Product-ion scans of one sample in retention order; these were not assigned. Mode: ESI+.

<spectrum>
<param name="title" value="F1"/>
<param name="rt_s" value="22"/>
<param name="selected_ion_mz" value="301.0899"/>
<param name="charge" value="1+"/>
<mz_array>198.986 301.090 216.996 228.997 180.975 210.986 173.029 281.071 222.002 240.996 191.039 221.051</mz_array>
<intensity_array>1.00 0.67 0.36 0.24 0.09 0.08 0.06 0.05 0.04 0.04 0.04 0.04</intensity_array>
</spectrum>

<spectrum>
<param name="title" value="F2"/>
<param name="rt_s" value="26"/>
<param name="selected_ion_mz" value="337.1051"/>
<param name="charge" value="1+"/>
<mz_array>337.106 217.002 193.002 174.992 217.037 235.012 247.013 193.038 175.029 170.998 67.007 69.063</mz_array>
<intensity_array>1.00 0.53 0.48 0.45 0.26 0.20 0.13 0.11 0.09 0.06 0.05 0.05</intensity_array>
</spectrum>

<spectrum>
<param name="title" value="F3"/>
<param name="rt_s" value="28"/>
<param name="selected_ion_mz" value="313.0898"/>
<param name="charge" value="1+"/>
<mz_array>313.089 84.081 306.730 111.045 112.087 75.074 100.076 70.066</mz_array>
<intensity_array>1.00 0.05 0.05 0.05 0.05 0.05 0.05 0.04</intensity_array>
</spectrum>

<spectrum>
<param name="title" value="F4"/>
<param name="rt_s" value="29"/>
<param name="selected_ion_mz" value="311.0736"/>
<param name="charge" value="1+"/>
<mz_array>311.074 70.066 293.116 246.842 149.021 265.124 266.734 167.831 165.055</mz_array>
<intensity_array>1.00 0.09 0.08 0.06 0.06 0.06 0.05 0.05 0.05</intensity_array>
</spectrum>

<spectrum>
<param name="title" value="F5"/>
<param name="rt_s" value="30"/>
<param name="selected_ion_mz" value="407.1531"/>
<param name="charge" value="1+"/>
<mz_array>407.151 333.116 154.134</mz_array>
<intensity_array>1.00 0.07 0.07</intensity_array>
</spectrum>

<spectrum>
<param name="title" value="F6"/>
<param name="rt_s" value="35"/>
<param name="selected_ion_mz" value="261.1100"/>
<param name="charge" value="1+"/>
<mz_array>261.108 160.087 86.096 197.129 229.068 216.078 215.058 165.075 211.270 54.034 74.013 81.033 82.059</mz_array>
<intensity_array>1.00 0.18 0.16 0.15 0.10 0.10 0.09 0.07 0.07 0.07 0.06 0.06 0.05</intensity_array>
</spectrum>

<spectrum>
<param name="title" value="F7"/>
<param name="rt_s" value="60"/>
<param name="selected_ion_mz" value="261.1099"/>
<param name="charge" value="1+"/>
<mz_array>261.109 86.096 215.058 132.102 233.069 84.045 192.874</mz_array>
<intensity_array>1.00 0.19 0.14 0.10 0.08 0.06 0.05</intensity_array>
</spectrum>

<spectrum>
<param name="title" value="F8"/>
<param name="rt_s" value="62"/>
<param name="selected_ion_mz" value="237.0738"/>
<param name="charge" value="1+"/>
<mz_array>237.074 151.039 213.923 87.044 219.065 163.076 232.748 194.174 77.036 81.901 127.860 94.894 151.814 95.085 53.030</mz_array>
<intensity_array>1.00 0.20 0.17 0.14 0.10 0.10 0.10 0.09 0.09 0.08 0.08 0.08 0.08 0.07 0.06</intensity_array>
</spectrum>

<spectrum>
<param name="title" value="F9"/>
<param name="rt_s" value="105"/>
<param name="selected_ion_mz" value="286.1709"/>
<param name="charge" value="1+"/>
<mz_array>286.171 268.161 254.089 226.096 174.943</mz_array>
<intensity_array>1.00 0.19 0.15 0.07 0.06</intensity_array>
</spectrum>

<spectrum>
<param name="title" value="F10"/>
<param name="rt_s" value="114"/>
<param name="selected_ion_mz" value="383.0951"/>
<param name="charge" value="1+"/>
<mz_array>383.095 279.695</mz_array>
<intensity_array>1.00 0.06</intensity_array>
</spectrum>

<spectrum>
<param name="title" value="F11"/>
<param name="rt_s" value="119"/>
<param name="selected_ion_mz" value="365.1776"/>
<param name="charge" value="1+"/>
<mz_array>365.178 347.168 348.653</mz_array>
<intensity_array>1.00 0.98 0.08</intensity_array>
</spectrum>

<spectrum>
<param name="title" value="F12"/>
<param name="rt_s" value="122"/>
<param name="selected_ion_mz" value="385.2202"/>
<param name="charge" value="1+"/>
<mz_array>385.221 167.071 68.952 61.991 50.041</mz_array>
<intensity_array>1.00 0.33 0.07 0.06 0.05</intensity_array>
</spectrum>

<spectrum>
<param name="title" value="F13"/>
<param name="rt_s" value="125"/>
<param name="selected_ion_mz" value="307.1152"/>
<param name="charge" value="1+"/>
<mz_array>307.115 87.044 247.060 70.066 192.074 188.109 111.886</mz_array>
<intensity_array>1.00 0.12 0.11 0.06 0.04 0.04 0.03</intensity_array>
</spectrum>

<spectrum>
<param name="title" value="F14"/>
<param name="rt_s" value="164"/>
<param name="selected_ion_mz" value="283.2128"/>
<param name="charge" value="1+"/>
<mz_array>70.065 112.087 283.213</mz_array>
<intensity_array>1.00 0.74 0.19</intensity_array>
</spectrum>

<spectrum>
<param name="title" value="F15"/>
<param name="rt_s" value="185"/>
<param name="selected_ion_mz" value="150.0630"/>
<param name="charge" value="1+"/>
<mz_array>150.063 106.037 105.033</mz_array>
<intensity_array>1.00 0.73 0.21</intensity_array>
</spectrum>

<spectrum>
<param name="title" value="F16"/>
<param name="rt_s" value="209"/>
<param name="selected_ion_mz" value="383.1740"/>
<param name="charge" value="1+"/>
<mz_array>247.085 229.075 383.169 203.095 221.106 265.096 123.042 185.084</mz_array>
<intensity_array>1.00 0.50 0.22 0.20 0.08 0.07 0.04 0.03</intensity_array>
</spectrum>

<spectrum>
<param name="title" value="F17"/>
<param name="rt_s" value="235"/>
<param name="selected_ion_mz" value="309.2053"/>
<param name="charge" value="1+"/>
<mz_array>309.204 291.195 149.060 99.044 273.186 107.086 95.085 81.070 193.122 121.101 125.096 109.065 119.086 137.096 93.070 175.076 99.080 143.070</mz_array>
<intensity_array>1.00 0.39 0.30 0.18 0.16 0.14 0.13 0.13 0.13 0.12 0.10 0.10 0.10 0.10 0.10 0.10 0.09 0.09</intensity_array>
</spectrum>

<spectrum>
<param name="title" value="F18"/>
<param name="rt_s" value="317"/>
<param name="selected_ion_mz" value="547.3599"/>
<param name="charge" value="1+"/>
<mz_array>547.367 431.278 89.060 405.261 93.070 133.086 279.156 125.096 147.874</mz_array>
<intensity_array>1.00 0.13 0.11 0.06 0.05 0.05 0.04 0.04 0.03</intensity_array>
</spectrum>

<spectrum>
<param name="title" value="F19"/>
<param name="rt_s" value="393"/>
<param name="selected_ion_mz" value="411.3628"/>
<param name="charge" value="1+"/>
<mz_array>411.365 393.353 175.112 95.086 81.070 159.117 157.101 147.117 69.070 109.101 145.101 107.086 71.086 57.070 121.101 123.117 83.086 161.133</mz_array>
<intensity_array>1.00 0.44 0.32 0.30 0.25 0.20 0.20 0.19 0.18 0.18 0.16 0.16 0.15 0.15 0.14 0.14 0.13 0.13</intensity_array>
</spectrum>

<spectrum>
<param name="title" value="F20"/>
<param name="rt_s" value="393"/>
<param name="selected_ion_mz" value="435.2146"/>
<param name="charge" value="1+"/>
<mz_array>435.216 417.336 135.117 95.086 121.101 81.070 57.071 109.102 150.116 110.882 55.028</mz_array>
<intensity_array>1.00 0.13 0.12 0.12 0.08 0.08 0.08 0.08 0.07 0.06 0.05</intensity_array>
</spectrum>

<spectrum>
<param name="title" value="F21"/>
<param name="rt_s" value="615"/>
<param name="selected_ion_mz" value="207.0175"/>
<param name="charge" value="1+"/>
<mz_array>115.964 133.975 184.002 165.991 156.991 116.972</mz_array>
<intensity_array>1.00 0.41 0.17 0.09 0.06 0.05</intensity_array>
</spectrum>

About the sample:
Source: Homo sapiens
Mass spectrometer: Q Exactive
Time: day 23
Treatment: bacteriophage therapy with antibiotics
Material: feces swab
Method: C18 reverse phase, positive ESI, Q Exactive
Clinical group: Staphylococcus aureus device infection
Extract: ethanol-water (9:1)
Dataset: Bacteriophage
MassIVE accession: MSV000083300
